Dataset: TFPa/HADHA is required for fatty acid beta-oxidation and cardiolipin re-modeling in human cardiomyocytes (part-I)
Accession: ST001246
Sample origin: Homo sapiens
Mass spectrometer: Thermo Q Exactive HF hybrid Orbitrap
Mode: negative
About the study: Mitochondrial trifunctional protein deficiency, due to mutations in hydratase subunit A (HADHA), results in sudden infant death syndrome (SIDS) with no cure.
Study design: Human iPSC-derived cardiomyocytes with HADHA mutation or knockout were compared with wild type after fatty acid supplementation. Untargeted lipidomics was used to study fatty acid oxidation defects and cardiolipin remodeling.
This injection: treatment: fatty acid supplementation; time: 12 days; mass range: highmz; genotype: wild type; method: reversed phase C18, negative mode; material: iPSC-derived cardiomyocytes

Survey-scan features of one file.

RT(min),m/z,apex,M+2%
12.42,1366.378,1.8e4,-
12.43,1312.344,6.0e4,-
12.43,1475.566,2.5e4,-
12.43,1296.355,2.5e4,-
12.43,1448.547,2.4e4,-
12.43,1351.427,1.8e4,-
12.43,1700.857,1.6e4,-
12.43,1261.286,2.0e4,-
12.44,1313.346,5.9e4,-
12.44,1285.315,5.3e4,-
12.44,1727.881,5.1e4,-
12.44,1258.289,5.1e4,69
12.44,1244.273,4.8e4,69
12.44,1326.359,4.5e4,-
12.44,1298.328,4.2e4,-
12.44,1272.303,4.1e4,-
12.44,1290.302,3.6e4,-
12.44,1714.871,3.4e4,-
12.44,1502.210,3.1e4,-
12.44,1449.552,2.4e4,-
12.44,1476.577,2.3e4,-
12.44,1310.373,2.2e4,-
12.44,1276.286,2.2e4,-
12.44,1288.304,2.1e4,-
12.44,1274.304,2.0e4,-
12.44,1463.567,1.7e4,-
12.44,1474.563,2.5e4,-
12.45,1212.311,1.7e4,-
12.46,1305.320,2.4e4,-
12.46,1516.612,2.0e4,-
12.46,1286.320,5.5e4,60
12.46,1368.404,4.7e4,-
12.46,1726.878,4.0e4,-
12.46,1728.887,3.8e4,-
12.46,1332.348,3.2e4,46
12.46,1338.402,2.2e4,-
12.46,1517.614,2.2e4,79
12.46,1547.239,2.1e4,-
12.46,1468.495,2.1e4,-
12.46,1591.291,1.9e4,-
